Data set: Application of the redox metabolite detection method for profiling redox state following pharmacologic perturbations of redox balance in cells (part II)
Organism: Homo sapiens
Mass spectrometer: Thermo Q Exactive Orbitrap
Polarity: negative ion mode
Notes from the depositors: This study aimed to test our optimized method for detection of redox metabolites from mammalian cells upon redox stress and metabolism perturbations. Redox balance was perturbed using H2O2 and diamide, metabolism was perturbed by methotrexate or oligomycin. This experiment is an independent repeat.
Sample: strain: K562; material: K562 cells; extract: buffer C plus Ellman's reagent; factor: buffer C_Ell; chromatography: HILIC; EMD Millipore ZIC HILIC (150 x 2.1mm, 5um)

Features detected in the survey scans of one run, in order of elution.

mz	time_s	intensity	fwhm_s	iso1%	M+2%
526.120	540	7.5e4	9	-	-
278.982	540	7.1e4	6	-	-
377.044	540	6.9e4	6	-	-
327.058	540	6.9e4	4	-	-
427.127	540	6.8e4	11	-	-
370.100	540	6.2e4	11	-	-
331.105	540	6.2e4	17	-	-
227.015	540	5.9e4	9	-	-
309.916	542	8.1e5	12	6	15
270.011	542	2.2e5	13	-	-
399.043	542	6.3e4	9	-	-
83.014	543	7.1e5	49	-	-
148.033	543	6.0e5	24	-	-
397.079	543	5.4e5	10	17	-
181.029	543	4.7e5	13	-	-
227.104	543	4.3e5	10	-	-
231.099	543	2.9e5	12	-	-
793.177	543	2.8e5	9	-	-
342.060	543	2.1e5	7	-	-
100.986	543	1.7e5	32	-	-
302.038	543	1.7e5	12	-	-
300.120	543	1.4e5	12	-	-
235.122	543	1.2e5	27	-	-
336.095	543	1.2e5	9	-	-
134.046	543	1.2e5	11	-	-
407.168	543	1.2e5	6	-	-
229.959	543	1.2e5	9	-	-
396.084	543	1.1e5	16	-	-
559.134	543	1.1e5	12	-	-
331.099	543	1.1e5	13	-	-
419.069	543	1.1e5	5	-	-
256.237	543	9.6e4	17	-	-
88.988	543	9.4e4	11	-	-
379.016	543	9.0e4	6	-	-
360.071	543	8.2e4	10	-	-
684.089	543	7.1e4	11	25	-
312.172	543	6.6e4	13	-	-
422.005	543	6.4e4	6	-	-
261.150	543	6.1e4	19	-	-
327.077	543	5.9e4	4	-	-
